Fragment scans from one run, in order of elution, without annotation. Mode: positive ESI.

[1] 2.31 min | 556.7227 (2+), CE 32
- STRONG (> 25 %): 556.7220
- WEAK (≤ 25 %): 110.0716, 483.1956, 84.0809, 129.1023, 547.7169, 492.2087, 483.6978, 548.2162, 443.6962

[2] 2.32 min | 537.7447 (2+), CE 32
- STRONG (> 25 %): 129.1021, 528.7397, 84.0445, 101.0714, 445.2442, 529.2338, 84.0812, 110.0715, 186.1237, 181.0600

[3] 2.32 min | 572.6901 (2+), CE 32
- STRONG (> 25 %): 572.6904, 520.6867, 129.1023, 521.1867, 110.0716, 84.0810, 563.6898, 499.1687
- WEAK (≤ 25 %): 276.1549, 358.0681

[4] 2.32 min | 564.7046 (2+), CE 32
- STRONG (> 25 %): 564.7047, 491.1778
- WEAK (≤ 25 %): 491.6780, 500.1846, 110.0711, 555.6970, 249.5979, 378.1451, 556.2011, 84.0808

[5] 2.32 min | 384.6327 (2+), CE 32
- STRONG (> 25 %): 84.0444, 384.6326, 375.6263, 254.1256, 110.0721, 366.6246, 84.0816, 70.0655, 367.1221
- WEAK (≤ 25 %): 366.7901

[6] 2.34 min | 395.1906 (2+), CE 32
- STRONG (> 25 %): 129.1023, 120.0809, 337.1512, 84.0446, 84.0809, 373.1710, 240.1342, 262.1390
- WEAK (≤ 25 %): 72.0810, 102.0551

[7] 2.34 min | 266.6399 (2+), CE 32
- STRONG (> 25 %): 183.1130, 84.0445, 72.0809, 286.1532, 367.2061, 102.0554, 70.0654, 110.0716, 304.1613
- WEAK (≤ 25 %): 112.0875

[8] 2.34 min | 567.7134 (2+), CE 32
- STRONG (> 25 %): 567.7134
- WEAK (≤ 25 %): 494.1849, 110.0717, 203.1034, 1112.4304, 126.0550, 366.1372, 629.2816, 503.1936, 204.0883

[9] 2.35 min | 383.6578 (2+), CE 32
- STRONG (> 25 %): 383.6578
- WEAK (≤ 25 %): 84.0445, 110.0717, 335.1319, 375.6292, 129.1032, 366.6236, 84.0811, 112.0867, 70.0649

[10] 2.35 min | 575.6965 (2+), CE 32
- STRONG (> 25 %): 575.7009, 110.0720
- WEAK (≤ 25 %): 567.1802, 449.7322, 833.9844, 85.8971

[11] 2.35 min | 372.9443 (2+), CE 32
- STRONG (> 25 %): 70.0652, 116.0708, 87.0552, 501.2429, 88.0395, 355.6401
- WEAK (≤ 25 %): 216.0982, 102.0550, 326.1233, 386.2137

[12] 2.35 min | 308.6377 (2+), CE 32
- STRONG (> 25 %): 70.0653, 291.1583, 116.0710, 130.0859, 84.0809, 70.0290, 387.1635, 163.0430, 251.5975, 225.1246

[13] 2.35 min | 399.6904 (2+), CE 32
- STRONG (> 25 %): 110.0711, 84.0439, 342.0938, 70.0651, 293.5878, 116.0707, 156.0771, 254.1243, 152.0707
- WEAK (≤ 25 %): 72.0806

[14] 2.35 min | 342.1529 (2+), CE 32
- STRONG (> 25 %): 104.1064, 184.0731, 129.1019
- WEAK (≤ 25 %): 84.0444, 301.8518, 123.3063, 84.0814, 57.6689

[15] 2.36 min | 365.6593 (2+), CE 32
- STRONG (> 25 %): 70.0653, 116.0708, 87.0553, 501.2412, 185.0564, 70.0288
- WEAK (≤ 25 %): 88.0396, 616.2686, 386.2059, 255.1071

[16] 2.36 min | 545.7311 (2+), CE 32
- STRONG (> 25 %): 110.0714, 545.7321
- WEAK (≤ 25 %): 209.1395, 129.1025, 700.8162, 84.0809, 237.1345, 472.2052, 164.1183, 540.5752

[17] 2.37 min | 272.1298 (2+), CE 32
- STRONG (> 25 %): 84.0445, 255.1105, 254.6111, 70.0653
- WEAK (≤ 25 %): 397.1791, 72.0810, 112.0877, 163.9593, 107.0575, 375.1929

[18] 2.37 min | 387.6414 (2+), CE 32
- STRONG (> 25 %): 147.0765, 130.0498, 84.0444
- WEAK (≤ 25 %): 241.0818, 102.0552, 387.6401, 213.0863, 101.0714, 195.0780, 378.6316

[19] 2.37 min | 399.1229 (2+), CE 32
- STRONG (> 25 %): 110.0719, 152.0714, 254.1259, 70.0654, 342.0968, 116.0712, 293.5883, 87.0555, 196.0605, 84.0446

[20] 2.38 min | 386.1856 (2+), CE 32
- STRONG (> 25 %): 129.1021, 337.1537, 72.0805, 84.0445, 84.0806, 226.1259, 373.1726, 262.1407, 240.1349, 70.0652

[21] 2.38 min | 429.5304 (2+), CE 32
- STRONG (> 25 %): 110.0714, 84.0811
- WEAK (≤ 25 %): 84.0446, 129.1022, 72.0810, 209.1378, 87.0559, 146.6978, 164.1210, 83.0602

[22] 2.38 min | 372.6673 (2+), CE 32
- STRONG (> 25 %): 70.0652, 116.0707, 87.0555, 501.2403, 355.6405, 88.0394
- WEAK (≤ 25 %): 216.0972, 102.0555, 386.2183, 630.2683

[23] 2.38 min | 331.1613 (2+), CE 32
- STRONG (> 25 %): 129.1025, 72.0808, 70.0290, 226.1187, 373.1725, 240.1338
- WEAK (≤ 25 %): 84.0809, 262.1400, 145.0608, 239.1504

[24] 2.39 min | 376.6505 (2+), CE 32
- STRONG (> 25 %): 376.6499
- WEAK (≤ 25 %): 252.0574, 110.0714, 501.2387, 328.1226, 368.1359, 319.6243, 70.0653, 386.2102, 84.0442

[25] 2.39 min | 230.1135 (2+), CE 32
- STRONG (> 25 %): 110.0602, 156.5871, 175.1192, 84.0444, 286.1505, 128.0708, 165.5923, 304.1614
- WEAK (≤ 25 %): 82.0653, 212.1015

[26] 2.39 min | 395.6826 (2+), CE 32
- STRONG (> 25 %): 129.1023, 72.0809, 84.0445, 355.1618, 373.1718, 262.1385, 240.1343, 337.1513, 84.0808
- WEAK (≤ 25 %): 102.0552

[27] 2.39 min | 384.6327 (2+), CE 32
- STRONG (> 25 %): 375.6277, 384.6376, 254.1247, 376.1270, 70.0655, 366.6205
- WEAK (≤ 25 %): 327.1019, 318.6001, 367.1188, 270.0985

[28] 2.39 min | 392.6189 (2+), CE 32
- STRONG (> 25 %): 70.0653, 392.6204, 383.6154, 116.0711, 254.1239, 383.1370, 87.0553, 88.0392, 335.0903, 133.0607

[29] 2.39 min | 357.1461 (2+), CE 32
- STRONG (> 25 %): 110.0715, 70.0652, 116.0707, 88.0396
- WEAK (≤ 25 %): 185.0565, 84.0808, 70.0289, 209.1399, 352.1624, 501.2472

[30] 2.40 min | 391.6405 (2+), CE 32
- STRONG (> 25 %): 391.6406, 382.6347, 149.0234, 254.1241, 383.1317, 70.0654
- WEAK (≤ 25 %): 276.5966, 299.0628, 540.1962, 317.0789

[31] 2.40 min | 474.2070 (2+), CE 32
- STRONG (> 25 %): 110.0714, 133.0607, 129.1020
- WEAK (≤ 25 %): 209.1401, 244.0929, 704.3217, 88.0395, 445.2406, 186.1250, 164.1195

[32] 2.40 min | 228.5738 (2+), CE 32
- STRONG (> 25 %): 206.0631, 183.9123
- WEAK (≤ 25 %): 201.9229, 206.5641, 169.5552, 84.0444, 197.5496, 213.9232, 228.5732, 157.5544

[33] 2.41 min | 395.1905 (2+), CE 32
- STRONG (> 25 %): 129.1023, 72.0809, 355.1611, 373.1720, 84.0445, 262.1392, 240.1344, 337.1507, 84.0809
- WEAK (≤ 25 %): 239.1501

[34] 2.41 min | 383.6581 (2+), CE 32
- STRONG (> 25 %): 383.6580
- WEAK (≤ 25 %): 335.1299, 110.0717, 72.0811, 84.0444, 70.0653, 386.2127, 375.1453, 744.3217, 102.0550

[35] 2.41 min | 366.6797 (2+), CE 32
- STRONG (> 25 %): 70.0652, 116.0708, 87.0552, 159.0764, 502.2415, 141.0659, 187.0713, 546.2891, 70.0289, 185.0561

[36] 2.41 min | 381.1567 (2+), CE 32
- STRONG (> 25 %): 70.0652, 133.0609
- WEAK (≤ 25 %): 244.0926, 163.0712, 88.0395, 60.0447, 502.1815, 260.1270, 242.1168, 227.0649

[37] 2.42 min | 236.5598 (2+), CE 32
- STRONG (> 25 %): 102.0550, 298.0478, 223.0635, 84.0445, 214.0494
- WEAK (≤ 25 %): 222.9769, 243.0416, 130.0508, 72.0811, 207.0696

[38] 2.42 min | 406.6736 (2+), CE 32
- STRONG (> 25 %): 397.6678, 406.6733, 84.0444, 129.1023, 102.0552, 398.1692, 355.1609
- WEAK (≤ 25 %): 72.0807, 772.3558, 84.0809

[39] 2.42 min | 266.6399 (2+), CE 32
- STRONG (> 25 %): 183.1129, 84.0444, 72.0809, 70.0653, 286.1498, 367.2072, 102.0550, 179.0524, 110.0718, 304.1624

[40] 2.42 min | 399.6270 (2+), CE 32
- STRONG (> 25 %): 110.0717, 147.0764, 70.0653, 342.0934, 254.1228, 342.6146, 152.0701, 116.0709, 391.1200, 293.5877

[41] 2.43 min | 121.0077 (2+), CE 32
- STRONG (> 25 %): 84.9598, 111.0234
- WEAK (≤ 25 %): 93.0698, 78.9973, 97.0080, 93.0128, 91.0543, 103.0552, 102.9699, 91.9401

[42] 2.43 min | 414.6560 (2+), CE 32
- STRONG (> 25 %): 405.6514, 414.6567, 348.1375, 350.1351, 283.6152, 292.6204, 406.1495, 226.1033, 84.0808, 339.1314

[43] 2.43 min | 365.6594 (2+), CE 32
- STRONG (> 25 %): 70.0651, 116.0706, 87.0554, 501.2430, 185.0566, 88.0396, 70.0292
- WEAK (≤ 25 %): 616.2485, 386.2100, 255.1070

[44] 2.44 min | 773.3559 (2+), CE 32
- STRONG (> 25 %): 773.3531, 110.0714
- WEAK (≤ 25 %): 666.2900, 187.1445, 352.1987, 195.0879, 764.3516, 1194.5223, 276.1554, 699.8317

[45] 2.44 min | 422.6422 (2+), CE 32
- STRONG (> 25 %): 413.6371, 404.6340, 84.0808, 84.0447, 347.1211, 414.1415, 422.6448, 129.1024, 70.0289, 405.1261

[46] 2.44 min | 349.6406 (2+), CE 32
- STRONG (> 25 %): 110.0714, 84.0445, 292.6171
- WEAK (≤ 25 %): 221.1030, 249.0989, 368.1549, 88.0391, 84.0804, 72.0806, 283.6121

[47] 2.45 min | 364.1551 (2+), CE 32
- STRONG (> 25 %): 70.0653, 116.0707, 84.0445, 88.0394
- WEAK (≤ 25 %): 110.0712, 181.0609, 354.6608, 355.1550, 87.0556, 102.0553

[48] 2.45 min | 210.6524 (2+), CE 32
- STRONG (> 25 %): 208.0970, 112.1123, 162.0915, 129.1389
- WEAK (≤ 25 %): 165.0555, 85.0760, 164.1068, 202.1389, 84.0807, 209.1000

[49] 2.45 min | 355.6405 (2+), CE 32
- STRONG (> 25 %): 72.0809, 70.0652, 110.0717
- WEAK (≤ 25 %): 116.0708, 84.0445, 129.1022, 181.0612, 284.0830, 337.1500, 84.0814

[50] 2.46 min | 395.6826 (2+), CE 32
- STRONG (> 25 %): 129.1024, 72.0809, 355.1619, 84.0445, 373.1738, 262.1396, 240.1337, 84.0808, 337.1511
- WEAK (≤ 25 %): 102.0551

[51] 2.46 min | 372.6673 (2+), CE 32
- STRONG (> 25 %): 70.0652, 116.0706, 87.0553, 501.2402, 88.0392
- WEAK (≤ 25 %): 355.6395, 216.0984, 102.0545, 326.1233, 386.2109

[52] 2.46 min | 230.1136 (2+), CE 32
- STRONG (> 25 %): 196.0608, 110.0601, 156.5868, 98.0967, 86.0962, 116.0698, 84.0437, 175.1174, 195.0743, 185.9060

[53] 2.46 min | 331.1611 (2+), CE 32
- STRONG (> 25 %): 129.1024, 72.0809, 70.0290, 226.1185, 373.1719, 240.1343, 262.1399
- WEAK (≤ 25 %): 84.0810, 239.1499, 145.0608

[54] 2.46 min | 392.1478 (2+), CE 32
- STRONG (> 25 %): 540.1999, 133.0607, 382.6353, 88.0395, 70.0652, 254.1253, 244.0929, 374.6260, 383.6352, 383.1321

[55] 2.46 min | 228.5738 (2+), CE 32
- STRONG (> 25 %): 183.9124, 206.0632, 201.9227
- WEAK (≤ 25 %): 213.9233, 197.5503, 84.0448, 206.5641, 157.5555, 231.0006, 169.5544

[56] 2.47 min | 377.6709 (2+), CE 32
- STRONG (> 25 %): 110.0716, 129.1023, 377.6694, 72.0809, 84.0809, 84.0444, 373.1743, 240.1346, 159.0773, 355.1586

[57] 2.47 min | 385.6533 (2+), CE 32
- STRONG (> 25 %): 385.6532, 84.0807
- WEAK (≤ 25 %): 376.6482, 284.1090, 226.5962, 377.1428, 292.6222, 129.1021, 84.0441, 261.1057

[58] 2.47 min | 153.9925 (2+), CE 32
- STRONG (> 25 %): 135.9452, 90.9478, 102.9478, 72.9372, 107.9507, 55.9348
- WEAK (≤ 25 %): 71.9293, 89.9405, 108.9590, 117.9339

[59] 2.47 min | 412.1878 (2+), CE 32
- STRONG (> 25 %): 72.0809, 129.1028, 226.1183, 110.0717, 84.0812, 84.0446, 403.1863, 210.1141, 70.0290
- WEAK (≤ 25 %): 173.0566

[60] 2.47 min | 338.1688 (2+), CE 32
- STRONG (> 25 %): 258.1440, 84.0443, 129.1021, 72.0809, 147.1125, 355.1621, 84.0808, 130.0869, 257.1611, 275.1699

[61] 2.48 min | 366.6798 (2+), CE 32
- STRONG (> 25 %): 159.0766, 141.0660, 546.2881, 187.0714, 102.0547, 72.0807, 84.0444, 129.1028, 258.1432
- WEAK (≤ 25 %): 124.0404

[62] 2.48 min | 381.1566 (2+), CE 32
- STRONG (> 25 %): 70.0653, 133.0607
- WEAK (≤ 25 %): 244.0927, 163.0716, 88.0391, 60.0446, 260.1223, 502.1870, 242.1126, 227.0660

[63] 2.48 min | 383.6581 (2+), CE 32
- STRONG (> 25 %): 383.6581
- WEAK (≤ 25 %): 335.1320, 110.0715, 84.0444, 386.2148, 381.1009, 70.0650, 375.1431, 744.3197, 72.0804

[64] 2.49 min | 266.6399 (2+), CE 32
- STRONG (> 25 %): 183.1130, 84.0444, 72.0809, 367.2114, 286.1513, 70.0653, 102.0549, 110.0718, 304.1627
- WEAK (≤ 25 %): 112.0879

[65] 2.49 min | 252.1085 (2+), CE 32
- STRONG (> 25 %): 206.0925, 286.1513, 84.0446, 199.0952, 175.1185, 211.0957
- WEAK (≤ 25 %): 154.0491, 225.0926, 108.0447, 82.0649

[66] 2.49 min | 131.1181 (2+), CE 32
- STRONG (> 25 %): 86.0965, 131.1182
- WEAK (≤ 25 %): 84.9598, 102.9689, 88.0757, 88.9526, 54.9473, 69.0702

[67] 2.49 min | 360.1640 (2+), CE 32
- STRONG (> 25 %): 129.1024, 140.0709, 102.0550, 185.0925, 84.0446, 84.0810
- WEAK (≤ 25 %): 378.1996, 106.0499, 74.0601, 216.1339

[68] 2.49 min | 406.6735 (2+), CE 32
- STRONG (> 25 %): 84.0445, 86.0966, 129.1024, 84.0806, 110.0719, 383.4438, 87.0553, 106.0497, 406.6746, 88.0395

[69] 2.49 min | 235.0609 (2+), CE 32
- STRONG (> 25 %): 235.0604
- WEAK (≤ 25 %): 189.1310, 217.0471, 102.0546, 204.9847, 84.0442, 110.0701, 199.1151, 50.2707, 130.1934

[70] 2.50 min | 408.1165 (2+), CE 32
- STRONG (> 25 %): 84.0444, 84.0805, 129.1018, 88.0391, 110.0712, 86.0964, 70.0649, 408.1125, 133.0606, 106.0503

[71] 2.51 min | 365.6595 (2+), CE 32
- STRONG (> 25 %): 70.0653, 116.0708, 87.0554, 84.0441, 501.2399, 70.0288, 88.0393
- WEAK (≤ 25 %): 185.0531, 110.0709, 84.0810

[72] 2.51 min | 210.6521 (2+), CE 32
- STRONG (> 25 %): 208.0966, 112.1121, 162.0919, 129.1388
- WEAK (≤ 25 %): 85.0761, 165.0537, 202.1386, 196.9187, 229.0007, 156.0774

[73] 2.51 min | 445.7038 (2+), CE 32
- STRONG (> 25 %): 437.1924, 436.6990, 136.0758, 110.0714, 84.0444, 129.1022, 84.0809, 437.6903, 195.0844
- WEAK (≤ 25 %): 445.7022

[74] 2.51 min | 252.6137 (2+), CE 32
- STRONG (> 25 %): 136.0760, 235.5875, 249.0985, 221.1031, 110.0717, 430.1718, 206.0919, 215.5901, 84.0443, 244.1019

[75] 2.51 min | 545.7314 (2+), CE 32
- STRONG (> 25 %): 545.7321, 110.0714
- WEAK (≤ 25 %): 129.1023, 84.0808, 472.2050, 195.0874, 84.0445, 244.0918, 276.1557, 536.7271

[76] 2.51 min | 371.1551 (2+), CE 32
- STRONG (> 25 %): 129.1025, 84.0811, 719.3082
- WEAK (≤ 25 %): 216.1360, 84.0446, 102.0553, 198.1237, 209.0917, 110.0714, 340.6130

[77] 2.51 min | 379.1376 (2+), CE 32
- STRONG (> 25 %): 110.0715
- WEAK (≤ 25 %): 379.1359, 88.0395, 72.0810, 209.1399, 84.0808, 111.0751, 60.0448, 129.1023, 370.1314

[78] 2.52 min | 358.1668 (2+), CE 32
- STRONG (> 25 %): 129.1023, 298.1462, 110.0716, 84.0812, 340.1568, 84.0442, 134.0450, 316.1457, 152.0831, 277.1406

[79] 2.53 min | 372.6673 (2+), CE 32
- STRONG (> 25 %): 70.0653, 116.0706, 87.0552, 501.2410, 88.0395, 355.6405
- WEAK (≤ 25 %): 216.0971, 630.2687, 386.2114, 199.0722

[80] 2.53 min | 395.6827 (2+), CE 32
- STRONG (> 25 %): 129.1023, 72.0809, 355.1612, 84.0445, 373.1734, 262.1394, 240.1345, 84.0809, 337.1499
- WEAK (≤ 25 %): 390.1959

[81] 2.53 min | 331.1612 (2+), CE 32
- STRONG (> 25 %): 129.1024, 72.0809, 70.0288, 226.1186, 373.1721, 240.1335, 262.1404
- WEAK (≤ 25 %): 84.0808, 239.1493, 145.0610

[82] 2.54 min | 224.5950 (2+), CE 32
- STRONG (> 25 %): 227.0415, 156.0770, 84.0445, 202.0864, 208.0332
- WEAK (≤ 25 %): 110.0714, 207.0317, 130.0502, 216.0820, 151.5607

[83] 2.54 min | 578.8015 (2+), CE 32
- STRONG (> 25 %): 578.8021, 129.1024
- WEAK (≤ 25 %): 203.1029, 110.0715, 231.0981, 234.1090, 556.2849, 240.1341, 147.0764, 84.0809

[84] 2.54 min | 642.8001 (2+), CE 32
- STRONG (> 25 %): 642.7997
- WEAK (≤ 25 %): 110.0716, 535.7532, 215.1047, 633.7925, 518.3015, 770.3961, 390.2120, 253.0943, 634.2964

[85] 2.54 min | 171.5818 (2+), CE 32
- STRONG (> 25 %): 154.1229, 157.0182, 158.0171
- WEAK (≤ 25 %): 89.0709, 72.0447, 155.1181, 78.9496, 114.9705, 139.0038, 115.9697

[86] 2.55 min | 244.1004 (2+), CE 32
- STRONG (> 25 %): 136.0762, 221.1050, 226.0699, 249.0991, 235.5887, 110.0718, 202.0389, 184.0274, 129.1021, 261.0995

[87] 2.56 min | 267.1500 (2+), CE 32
- STRONG (> 25 %): 129.1025, 244.1295, 226.1192, 462.2562, 357.2139, 198.1242
- WEAK (≤ 25 %): 84.0809, 86.0963, 260.1960, 183.1129

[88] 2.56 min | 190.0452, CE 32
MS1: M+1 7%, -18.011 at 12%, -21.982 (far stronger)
- STRONG (> 25 %): 190.0453, 62.9820
- WEAK (≤ 25 %): 144.1023, 130.0237, 175.9613, 172.0349, 105.9350, 72.9373, 144.0651, 55.9347

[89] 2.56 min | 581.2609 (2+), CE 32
- STRONG (> 25 %): 216.0979, 105.0661, 129.1022, 946.4227, 445.2403, 581.2598, 181.0610, 703.3365, 186.1240, 331.1253

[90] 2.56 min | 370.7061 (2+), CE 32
- STRONG (> 25 %): 110.0714, 370.7059, 86.0965
- WEAK (≤ 25 %): 129.1023, 266.1246, 155.0930, 87.0553, 84.0808, 314.1656, 249.0984

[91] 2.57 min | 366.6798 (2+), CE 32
- STRONG (> 25 %): 220.0644, 159.0765, 141.0661, 187.0717, 546.2893, 84.0444, 117.0368, 237.0903, 130.0502, 102.0550

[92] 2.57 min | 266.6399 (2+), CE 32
- STRONG (> 25 %): 129.1023, 244.1292, 226.1186, 462.2562, 357.2132, 198.1236
- WEAK (≤ 25 %): 84.0809, 86.0964, 260.1970, 339.2030

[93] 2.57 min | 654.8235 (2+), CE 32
- STRONG (> 25 %): 654.8224, 129.1024
- WEAK (≤ 25 %): 602.3052, 646.3058, 558.7879, 101.0708, 559.2836, 186.1235, 645.8243, 171.0768

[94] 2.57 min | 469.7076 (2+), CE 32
- STRONG (> 25 %): 469.7081, 110.0717
- WEAK (≤ 25 %): 84.0451, 461.1945, 460.7041, 341.1589, 102.0558, 544.2443, 249.0997, 101.0713

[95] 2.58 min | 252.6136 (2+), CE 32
- STRONG (> 25 %): 286.1509, 84.0445, 199.0951, 175.1192, 211.0959, 154.0494, 108.0447, 225.0921
- WEAK (≤ 25 %): 82.0654, 220.0986

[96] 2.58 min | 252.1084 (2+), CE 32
- STRONG (> 25 %): 286.1514, 84.0445, 199.0952, 175.1197, 211.0960, 225.0933, 154.0484, 108.0443, 207.1112
- WEAK (≤ 25 %): 304.1577

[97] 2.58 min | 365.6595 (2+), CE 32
- STRONG (> 25 %): 70.0653, 116.0709, 220.0634, 87.0554, 501.2382
- WEAK (≤ 25 %): 88.0395, 138.0555, 237.0909, 185.0511, 85.0287

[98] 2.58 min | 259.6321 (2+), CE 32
- STRONG (> 25 %): 304.1613, 187.1079, 88.0393, 72.0808, 127.0866, 85.0285, 99.0441
- WEAK (≤ 25 %): 286.1515, 152.0709, 70.0653

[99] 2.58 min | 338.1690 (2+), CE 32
- STRONG (> 25 %): 258.1448, 129.1024, 72.0809, 84.0445, 147.1129, 355.1615, 227.0666, 181.0607, 130.0868, 84.0810

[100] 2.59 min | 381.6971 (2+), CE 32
- STRONG (> 25 %): 381.6973, 110.0715
- WEAK (≤ 25 %): 325.1548, 155.0928, 266.1234, 325.6546, 129.1022, 249.0993, 86.0969, 70.0652

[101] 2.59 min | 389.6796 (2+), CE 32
- STRONG (> 25 %): 389.6795, 333.1377, 367.6673, 311.1247
- WEAK (≤ 25 %): 86.0964, 253.6104, 302.6117, 110.0720, 368.1652, 245.0985

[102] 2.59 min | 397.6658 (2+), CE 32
- STRONG (> 25 %): 110.0716, 397.6659, 375.6518, 86.0964, 261.5966, 138.0661, 84.0809, 296.6129, 292.0510, 310.1060

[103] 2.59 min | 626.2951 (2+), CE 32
- STRONG (> 25 %): 604.3013, 604.7989
- WEAK (≤ 25 %): 110.0717, 595.7876, 626.2911, 431.2725, 158.0921, 568.3349, 129.1019, 101.0706

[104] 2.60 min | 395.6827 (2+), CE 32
- STRONG (> 25 %): 129.1024, 72.0809, 84.0444, 355.1620, 373.1726, 262.1398, 240.1345, 84.0809, 337.1529
- WEAK (≤ 25 %): 239.1500

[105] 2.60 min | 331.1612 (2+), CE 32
- STRONG (> 25 %): 183.1130, 84.0445, 102.0551, 367.2087, 496.2512, 72.0809, 130.0501, 397.1829
- WEAK (≤ 25 %): 70.0652, 433.2035

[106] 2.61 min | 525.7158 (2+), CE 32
- STRONG (> 25 %): 110.0714, 525.7165, 209.1398
- WEAK (≤ 25 %): 237.1346, 164.1183, 452.6813, 253.0927, 814.2979, 652.2701, 138.0663

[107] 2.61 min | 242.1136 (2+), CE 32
- STRONG (> 25 %): 152.0708, 183.9125, 130.0500, 70.0653, 84.0445, 72.0809, 304.1613, 286.1510, 112.0871, 110.0241

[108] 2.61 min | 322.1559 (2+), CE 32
- STRONG (> 25 %): 183.1131, 84.0445, 102.0551, 72.0809, 367.2089, 130.0500, 397.1834, 496.2520
- WEAK (≤ 25 %): 70.0653, 148.0604

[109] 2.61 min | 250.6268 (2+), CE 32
- STRONG (> 25 %): 286.1512, 70.0653, 187.1081, 152.0705, 72.0809, 102.0551, 141.1025, 304.1614, 84.0445, 127.0867

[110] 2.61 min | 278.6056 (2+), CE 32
- STRONG (> 25 %): 214.0846, 205.0792, 278.6051, 223.0898
- WEAK (≤ 25 %): 165.5763, 214.5851, 174.5815, 260.1439, 156.5716, 269.6002

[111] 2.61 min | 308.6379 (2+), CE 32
- STRONG (> 25 %): 70.0652, 116.0707, 70.0290, 387.1593, 502.1937
- WEAK (≤ 25 %): 251.5978, 501.2166, 272.1371, 255.1066, 386.2059

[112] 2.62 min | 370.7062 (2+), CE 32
- STRONG (> 25 %): 110.0714, 370.7060, 86.0963, 266.1249
- WEAK (≤ 25 %): 129.1021, 314.1636, 155.0927, 362.1928, 249.0995, 84.0803

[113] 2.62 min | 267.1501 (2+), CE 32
- STRONG (> 25 %): 136.0619
- WEAK (≤ 25 %): 129.1023, 84.0447, 183.1128, 244.1299, 72.0810, 226.1188, 462.2574, 357.2146, 286.1493

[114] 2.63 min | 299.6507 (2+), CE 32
- STRONG (> 25 %): 84.0445, 130.0500, 110.0713, 281.0511, 102.0549, 223.1551, 251.1509
- WEAK (≤ 25 %): 147.0766, 282.0513, 282.1321

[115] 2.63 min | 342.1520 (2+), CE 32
- STRONG (> 25 %): 661.3140, 342.1513, 183.1132, 662.3139, 201.1231
- WEAK (≤ 25 %): 532.2729, 70.0653, 112.0872, 115.0865, 72.0812

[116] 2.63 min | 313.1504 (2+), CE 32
- STRONG (> 25 %): 183.1129, 84.0445, 397.1825, 72.0809
- WEAK (≤ 25 %): 157.1085, 70.0652, 367.2091, 415.1938, 112.0870, 130.0499

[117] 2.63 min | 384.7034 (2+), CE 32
- STRONG (> 25 %): 110.0714, 384.7033, 147.0765, 130.0499
- WEAK (≤ 25 %): 86.0964, 129.1022, 155.0929, 84.0447, 84.0809, 266.1254

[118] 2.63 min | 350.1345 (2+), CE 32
- STRONG (> 25 %): 110.0715, 350.1363, 221.0926, 84.0445, 212.0875, 276.6094, 341.1281, 285.6123, 203.5733, 341.6257

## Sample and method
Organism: Homo sapiens
MS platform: Thermo Q Exactive HF-X Orbitrap
Sample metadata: material: seminal plasma; birth outcome: Not-live birth; clinical group: normal semen quality; chromatography: Reversed phase; Acquity UPLC HSS T3 C18 (100 x 2.1mm, 1.8um); seminal quality: NSQ
Project: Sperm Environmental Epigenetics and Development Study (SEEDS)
